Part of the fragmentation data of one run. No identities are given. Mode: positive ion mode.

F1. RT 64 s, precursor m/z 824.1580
strong (>30%): 203.137 622.027
medium (5-30%): 132.101 157.133 621.945 623.029
weak (<5%): 146.028 163.057 204.152 225.105 453.134 466.676 624.033 624.068

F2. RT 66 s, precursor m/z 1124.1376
strong (>30%): 203.137
medium (5-30%): 132.100 157.135 204.141 260.157 922.007 923.006
weak (<5%): 201.104 247.111 923.048

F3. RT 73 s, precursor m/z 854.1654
strong (>30%): 233.148
medium (5-30%): 187.144 215.138 216.132 229.119 229.151 234.147 237.104 242.152 260.153 438.107 527.086 622.021 734.143

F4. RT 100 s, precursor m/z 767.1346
strong (>30%): 622.031
medium (5-30%): 146.119 147.064 227.079 621.964 623.041 624.030 648.140
weak (<5%): 411.022

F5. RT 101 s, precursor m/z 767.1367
strong (>30%): 622.032
medium (5-30%): 86.095 134.997 146.025 146.116 148.117 388.147 506.106 623.044 624.037

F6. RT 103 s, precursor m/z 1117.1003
strong (>30%): 196.096
medium (5-30%): 136.074 179.072 197.101 365.103 888.426 919.669 922.019
weak (<5%): 427.184

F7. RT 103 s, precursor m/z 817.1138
strong (>30%): 179.072 196.096 622.025
medium (5-30%): 119.048 136.074 137.054 137.075 197.100 539.387 540.029 623.026 624.033

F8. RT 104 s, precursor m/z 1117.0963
strong (>30%): 196.096
medium (5-30%): 137.055 179.068 197.094 345.072 922.001
weak (<5%): 136.080 266.076 1020.449

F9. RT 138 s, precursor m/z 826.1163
strong (>30%): 188.070 622.028
medium (5-30%): 189.073 205.098 623.037
weak (<5%): 146.056 206.094 622.989

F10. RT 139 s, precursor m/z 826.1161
strong (>30%): 188.070 622.027
medium (5-30%): 189.072 205.097 623.033
weak (<5%): 146.058 206.097 621.940

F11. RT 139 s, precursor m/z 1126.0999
strong (>30%): 188.070 205.096
medium (5-30%): 146.059 189.073 206.100 921.999
weak (<5%): 922.088 923.026

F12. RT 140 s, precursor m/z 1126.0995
strong (>30%): 188.070 205.097
medium (5-30%): 189.075 206.098 922.016
weak (<5%): 207.105 461.098 515.160 707.835 923.020

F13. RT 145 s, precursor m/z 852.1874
strong (>30%): 231.169 622.030
medium (5-30%): 185.166 229.152 232.170 808.004
weak (<5%): 116.069 143.118 230.154 233.084 623.031 849.340

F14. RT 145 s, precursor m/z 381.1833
strong (>30%): 136.061 162.077 188.056 192.050 234.060 252.071
medium (5-30%): 102.055 148.062 206.065
weak (<5%): 110.069 137.049 169.131 190.060 216.050

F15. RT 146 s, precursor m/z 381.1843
strong (>30%): 136.064 162.077 188.057 192.050 252.071
medium (5-30%): 102.057 132.105 148.061 206.067 234.061
weak (<5%): 129.106 130.048 185.101 216.050

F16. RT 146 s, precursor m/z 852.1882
strong (>30%): 229.155 231.170 622.030
medium (5-30%): 116.071 132.104 232.171 623.033 808.022
weak (<5%): 185.161 230.132 230.157 233.168 624.026 639.331

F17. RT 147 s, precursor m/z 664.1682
strong (>30%): 293.098 437.151 566.194
medium (5-30%): 147.059 177.036 231.039 259.110 261.126 438.149 439.147 535.125 567.195 568.211 622.041

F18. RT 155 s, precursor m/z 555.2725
strong (>30%): 182.116 309.178
medium (5-30%): 127.039 129.100 143.058 150.090 180.100 210.109 216.121 307.160 310.175 339.189 357.200 375.209

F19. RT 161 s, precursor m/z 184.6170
strong (>30%): 83.061 110.072
medium (5-30%): 81.047 93.046 95.061 178.134
weak (<5%): 82.056 108.066 111.080 111.948 113.967 116.970 136.952 147.095

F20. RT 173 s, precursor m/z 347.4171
strong (>30%): 110.072 120.082 141.102 156.077
medium (5-30%): 169.097 225.096 235.117 255.143 258.097 260.115 275.125 278.123 284.124 296.137

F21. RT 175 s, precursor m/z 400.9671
strong (>30%): 110.070 129.103 225.171
medium (5-30%): 120.085 133.060 157.061 166.063 166.088 181.106 201.127 209.099 251.147 288.203 384.262

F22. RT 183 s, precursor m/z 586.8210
strong (>30%): 244.163
medium (5-30%): 110.073 129.101 147.115 201.122 215.140 240.130 243.116 245.168 341.143 343.190 357.223 425.181 586.826

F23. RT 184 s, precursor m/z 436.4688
strong (>30%): 110.072 120.081 129.101 141.105 258.099 275.124
medium (5-30%): 136.075 169.096 183.148 202.109 209.105 235.110 247.128 262.140

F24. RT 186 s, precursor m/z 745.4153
strong (>30%): 745.415
medium (5-30%): 129.101 143.118 147.080 186.124 202.120 204.088 226.118 244.131 248.118 253.163 347.184 456.244 572.339

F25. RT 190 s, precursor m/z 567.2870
strong (>30%): 110.073 156.077 173.131 201.123 423.234
medium (5-30%): 129.101 169.099 187.144 215.137 255.147 268.164 323.195 433.188 518.287

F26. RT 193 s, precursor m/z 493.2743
strong (>30%): 110.072 155.116 229.200 265.086 493.277
medium (5-30%): 84.082 86.099 119.050 129.101 136.073 251.069 266.087 269.078 322.141

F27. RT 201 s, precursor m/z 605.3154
strong (>30%): 156.077 185.164 213.159
medium (5-30%): 86.097 110.072 187.143 201.124 215.136 255.145 279.169 296.195 314.205 357.178 423.227

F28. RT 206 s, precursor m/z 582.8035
strong (>30%): 86.098 185.164 187.107 187.142
medium (5-30%): 110.072 129.099 169.094 186.087 186.168 201.127 213.160 215.140 242.150 284.129

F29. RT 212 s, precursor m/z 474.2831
strong (>30%): 131.120 156.078 183.149 211.142 242.150 255.146 465.277
medium (5-30%): 110.073 129.101 214.152 215.134 225.122 322.178 466.283

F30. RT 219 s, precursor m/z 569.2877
strong (>30%): 287.193 288.199 323.196
medium (5-30%): 120.077 128.105 129.104 173.129 201.122 213.122 245.113 245.189 324.201 356.187 371.211

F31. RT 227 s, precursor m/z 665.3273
strong (>30%): 284.141 403.194
medium (5-30%): 86.097 147.078 203.099 214.117 257.145 263.133 285.147 306.153 404.199 622.031 662.390 665.324

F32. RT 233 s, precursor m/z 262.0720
strong (>30%): 170.081
medium (5-30%): 84.046 98.062 100.042 102.036 110.058 113.007 171.083 174.057 202.050
weak (<5%): 86.005 86.061 128.016 156.047

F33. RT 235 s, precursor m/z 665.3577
strong (>30%): 147.076 234.108 332.157 478.229 479.232
medium (5-30%): 130.053 173.127 217.130 235.110 245.130 368.152 370.205 481.243 591.324

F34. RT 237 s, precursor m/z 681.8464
strong (>30%): 102.055 159.088 187.068 201.086 219.100 237.132 244.091 276.120 333.136
medium (5-30%): 129.104 238.133 315.135 343.157 350.218

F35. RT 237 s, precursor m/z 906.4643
strong (>30%): 545.272
medium (5-30%): 102.057 136.079 199.145 201.088 213.121 237.133 244.093 262.141 284.137 546.272 708.339 709.329 906.476

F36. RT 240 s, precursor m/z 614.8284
strong (>30%): 217.078 245.077
medium (5-30%): 86.098 186.085 187.066 187.107 201.122 214.119 244.090 315.130 344.140 430.274 458.306 571.390

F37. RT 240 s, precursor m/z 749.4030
strong (>30%): 187.106
medium (5-30%): 86.100 133.063 171.150 213.085 217.129 218.144 258.117 300.184 426.272 526.323 626.320 683.375 739.404

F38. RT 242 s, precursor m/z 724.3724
strong (>30%): 102.055 189.122 237.135 244.089 260.157 315.129
medium (5-30%): 87.100 130.048 157.129 185.124 187.066 190.131 258.107 350.213

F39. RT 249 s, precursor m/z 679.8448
strong (>30%): 136.075 171.148 199.143
medium (5-30%): 120.083 200.146 257.146 317.185 362.203 480.266 499.245 499.745 580.786 581.280 613.315

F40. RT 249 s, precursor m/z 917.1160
strong (>30%): 101.073 183.146 196.119 211.143 257.131 261.051 356.193 447.160 460.218 563.296 584.339 671.212 913.877 915.266

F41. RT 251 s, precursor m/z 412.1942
strong (>30%): 177.054
medium (5-30%): 120.082 145.029 147.044 148.048 178.060 218.118 235.143 265.149
weak (<5%): 146.033 236.145 248.121 249.121 361.197

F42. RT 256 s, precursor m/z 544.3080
strong (>30%): 263.138
medium (5-30%): 86.093 120.079 129.107 130.092 166.084 185.127 203.071 221.132 241.983 264.138 355.236 468.314 498.268

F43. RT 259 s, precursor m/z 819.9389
strong (>30%): 237.134 245.186 458.307 459.310 571.391
medium (5-30%): 220.108 350.218 401.283 518.774 568.823 572.391 642.433 643.432 696.870

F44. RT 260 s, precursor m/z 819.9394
strong (>30%): 237.134 245.183 458.309 571.393 642.427
medium (5-30%): 166.061 246.185 350.214 401.283 459.309 463.175 480.279 572.396 643.430

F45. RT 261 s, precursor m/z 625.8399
strong (>30%): 622.031 623.031
medium (5-30%): 120.082 187.135 199.178 201.124 211.141 213.120 215.140 217.130 233.131 358.170 426.200 624.032

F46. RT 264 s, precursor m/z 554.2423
strong (>30%): 554.244
medium (5-30%): 119.049 148.007 163.981 203.079 500.146 502.262 518.223 519.217 536.242 537.249 538.281
weak (<5%): 398.211 471.239

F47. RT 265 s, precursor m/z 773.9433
strong (>30%): 480.276
medium (5-30%): 460.249 462.262 463.269 481.277 482.271 496.272 497.280 498.278 499.290 514.284 515.286 516.299 517.296

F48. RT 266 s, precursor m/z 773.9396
strong (>30%): 480.276 481.279 496.270 498.287 514.278
medium (5-30%): 126.023 462.266 463.267 478.259 482.275 497.277 499.288 515.286 516.301

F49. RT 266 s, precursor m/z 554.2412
strong (>30%): 148.003 411.251 552.230 554.243
medium (5-30%): 130.076 169.131 337.249 412.264 422.109 502.266 518.182 520.258 536.238 537.234

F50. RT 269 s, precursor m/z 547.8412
strong (>30%): 229.154
medium (5-30%): 157.134 183.148 211.141 230.156 263.138 298.175 316.188 317.187 343.195 411.266 456.270 527.324 539.285

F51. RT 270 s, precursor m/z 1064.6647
strong (>30%): 526.320 539.352 836.524 1064.665
medium (5-30%): 213.123 229.151 316.189 367.220 426.270 480.270 514.286 527.325 819.496 837.529

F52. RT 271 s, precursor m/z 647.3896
strong (>30%): 229.154
medium (5-30%): 156.095 183.147 200.102 211.141 230.165 263.138 298.170 316.188 526.324 527.319 554.241 570.247 637.365

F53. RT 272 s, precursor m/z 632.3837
strong (>30%): 229.153
medium (5-30%): 177.056 183.149 200.102 214.120 226.117 230.159 298.169 313.191 316.183 384.228 512.277 526.319 625.356

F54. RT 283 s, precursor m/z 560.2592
strong (>30%): 560.262
medium (5-30%): 337.254 557.245
weak (<5%): 110.068 116.023 159.093 175.039 180.094 185.089 258.096 314.145 521.201 554.241 558.255

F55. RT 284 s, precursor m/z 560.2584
strong (>30%): 560.258
medium (5-30%): 126.021 142.077 146.024 337.253 552.213 558.230
weak (<5%): 148.010 177.056 208.091 224.009 277.137 526.236 551.212

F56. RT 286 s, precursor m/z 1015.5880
strong (>30%): 462.267 480.275 498.287 516.292
medium (5-30%): 337.249 420.216 463.265 464.270 481.276 482.277 499.291 517.296 520.271 539.176

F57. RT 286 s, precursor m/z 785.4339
strong (>30%): 462.265 480.270 498.284 538.280
medium (5-30%): 145.014 337.243 463.267 464.271 481.268 499.295 516.305 539.273 540.283 560.258

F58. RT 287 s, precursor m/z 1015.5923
strong (>30%): 462.267 463.275 480.276 481.276 498.286 516.295
medium (5-30%): 337.251 464.280 465.289 482.287 499.288 500.285 517.300 533.332

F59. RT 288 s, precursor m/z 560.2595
strong (>30%): 560.262
medium (5-30%): 84.045 95.080 126.050 322.117 487.213 487.248 506.216 524.234 551.217 554.249 555.254 557.243
weak (<5%): 171.085

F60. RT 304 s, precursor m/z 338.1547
strong (>30%): 117.033 145.029 177.054
medium (5-30%): 118.038 134.036 144.081 145.078 146.030 149.058 178.057
weak (<5%): 78.047 135.039 150.059 155.059

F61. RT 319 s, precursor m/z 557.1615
strong (>30%): 177.054
medium (5-30%): 145.026 169.045 170.061 178.059
weak (<5%): 109.021 175.038 179.050 184.074 237.061 243.146 248.994 279.055 308.892

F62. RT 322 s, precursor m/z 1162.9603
strong (>30%): 464.281
medium (5-30%): 147.113 217.070 314.111 326.164 331.228 465.286 466.285 544.275 574.317 737.376 850.474 963.541 1034.591

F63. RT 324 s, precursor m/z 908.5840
strong (>30%): 464.282 465.285 482.295 500.304
medium (5-30%): 136.076 466.276 483.299 501.306 502.305
weak (<5%): 86.098 120.082 315.130 326.168 737.386

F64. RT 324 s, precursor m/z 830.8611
strong (>30%): 373.273 426.320
medium (5-30%): 355.262 374.275 391.284 427.323 799.569 817.582
weak (<5%): 356.262 818.585

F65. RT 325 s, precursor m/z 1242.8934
strong (>30%): 426.320 817.584 818.583 834.610
medium (5-30%): 355.264 373.265 427.328 428.328 431.272 544.268 819.591 835.607 836.615 839.564

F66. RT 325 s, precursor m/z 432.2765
strong (>30%): 432.275
medium (5-30%): 86.071 93.074 108.082 142.121 168.101 183.119 213.105 221.146 265.101 277.221 286.186 291.180 421.163

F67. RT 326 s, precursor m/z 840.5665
strong (>30%): 431.277 432.276
medium (5-30%): 282.196 355.271 433.280 449.274 544.261
weak (<5%): 172.110 193.133 256.172 356.234 373.261 428.109 606.327

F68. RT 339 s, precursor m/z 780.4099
strong (>30%): 184.074
medium (5-30%): 129.101 158.134 159.093 176.071 181.079 185.095 208.071 216.067 226.162 252.145 409.248 438.304 482.182

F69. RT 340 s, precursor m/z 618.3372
strong (>30%): 143.088 162.020 179.049 279.227 540.004 558.016
medium (5-30%): 331.959 351.956 393.967 413.984 455.993 477.980 486.280 496.018

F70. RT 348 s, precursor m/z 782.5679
strong (>30%): 184.071
medium (5-30%): 139.115 148.005 185.069 197.061 253.990 294.073 365.229 455.990 475.704 519.167 556.103 575.043 583.148

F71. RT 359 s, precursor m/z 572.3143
strong (>30%): 188.091 220.035 276.060 488.276
medium (5-30%): 95.050 122.061 134.059 140.072 189.093 206.100 238.248 489.283 490.274 518.285

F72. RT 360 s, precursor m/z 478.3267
strong (>30%): 104.108 184.073
medium (5-30%): 97.068 125.001 152.145 166.062 181.021 185.074
weak (<5%): 86.097 146.983 159.113 236.756 240.101 262.177

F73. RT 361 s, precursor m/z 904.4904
strong (>30%): 490.288
medium (5-30%): 104.108 431.213 491.293 492.293
weak (<5%): 432.215

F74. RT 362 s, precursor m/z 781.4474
strong (>30%): 184.072 437.190 438.196
medium (5-30%): 104.108 367.243 431.212 439.208 490.290
weak (<5%): 105.115 365.229 368.249 408.158 469.305 479.260

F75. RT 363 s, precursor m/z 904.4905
strong (>30%): 490.288
medium (5-30%): 104.109 431.214 491.292
weak (<5%): 432.223 437.189 492.303

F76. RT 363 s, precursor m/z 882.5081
strong (>30%): 468.307
medium (5-30%): 104.109 184.071 450.297 469.310
weak (<5%): 437.190 451.297 470.309

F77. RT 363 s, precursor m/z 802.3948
strong (>30%): 337.273 437.193 556.300
medium (5-30%): 152.069 220.035 338.279 391.242 478.291 490.286 538.289 539.302 557.299 586.315 604.317

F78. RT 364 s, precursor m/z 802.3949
strong (>30%): 337.273 437.190 556.301 557.305
medium (5-30%): 152.071 294.070 338.276 391.245 438.197 439.195 538.292 586.310 640.342 766.373

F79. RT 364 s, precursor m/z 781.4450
strong (>30%): 184.072 437.192
medium (5-30%): 185.076 313.270 367.242 438.197
weak (<5%): 104.107 123.116 171.101 193.090 220.034 311.254 367.329 368.239

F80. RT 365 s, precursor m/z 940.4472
strong (>30%): 152.070 532.301
medium (5-30%): 313.273 454.293 533.311 534.314 562.310 563.328 580.325 598.325 616.338 742.387 922.445 940.460

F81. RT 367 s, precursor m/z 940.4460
strong (>30%): 516.303 518.323
medium (5-30%): 104.109 184.072 519.325 532.300 562.312
weak (<5%): 152.070 313.273 500.313 514.299 517.308 533.303 540.299

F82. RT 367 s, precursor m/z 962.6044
strong (>30%): 540.304
medium (5-30%): 104.107 481.228 541.307 542.310
weak (<5%): 482.240

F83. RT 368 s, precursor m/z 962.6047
strong (>30%): 540.304 541.306
medium (5-30%): 104.110 454.327 476.310 481.226 542.312 543.323
weak (<5%): 105.110 184.075 339.287 455.329 477.310 482.243

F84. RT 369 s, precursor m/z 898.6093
strong (>30%): 476.307 477.314
medium (5-30%): 104.109 417.233 474.270 474.298 478.312
weak (<5%): 184.074 311.260 418.241 452.315 454.332 475.288 540.312

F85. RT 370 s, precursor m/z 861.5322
strong (>30%): 311.256 410.266 452.274 452.312 454.326 516.305
medium (5-30%): 104.105 312.258 417.232 434.263 437.190 453.278 455.326 476.308

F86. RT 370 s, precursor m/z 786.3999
strong (>30%): 184.072 540.303
medium (5-30%): 134.066 140.072 152.072 170.080 185.074 220.035 276.070 367.245 462.296 476.311 541.308 570.313

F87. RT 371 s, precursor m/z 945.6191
strong (>30%): 452.310 494.321
medium (5-30%): 104.108 184.073 453.313 454.325 495.325 516.301 945.626
weak (<5%): 474.290 476.311 496.325

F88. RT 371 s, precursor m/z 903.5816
strong (>30%): 452.310 494.322
medium (5-30%): 104.107 184.073 453.316 454.326 495.322 516.307
weak (<5%): 455.339 457.234 476.310 496.330 517.305

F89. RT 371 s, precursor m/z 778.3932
strong (>30%): 152.070 313.273 532.301 533.304
medium (5-30%): 122.062 184.072 188.090 220.035 294.075 314.274 454.291 514.290 562.312 580.321

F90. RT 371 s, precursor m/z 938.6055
strong (>30%): 516.305
medium (5-30%): 104.108 313.270 452.319 453.323 457.237 474.284 494.321 495.331 517.309
weak (<5%): 181.024 415.224 475.286 476.318

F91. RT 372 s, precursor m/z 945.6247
strong (>30%): 452.311 494.321
medium (5-30%): 104.108 184.072 453.315 454.324 495.325 516.302 945.629
weak (<5%): 474.297 476.309 496.326 517.306

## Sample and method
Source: Mus musculus
Mass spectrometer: maXis 4G
Study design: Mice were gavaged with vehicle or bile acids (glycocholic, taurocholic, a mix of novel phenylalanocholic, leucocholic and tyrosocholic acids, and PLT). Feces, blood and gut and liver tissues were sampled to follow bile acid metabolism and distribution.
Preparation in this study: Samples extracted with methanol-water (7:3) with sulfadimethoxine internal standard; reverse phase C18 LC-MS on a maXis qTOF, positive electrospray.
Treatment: vehicle
Extract: methanol-water (7:3)
Material: stomach
Project: Bile acids gavage experiment
Accession: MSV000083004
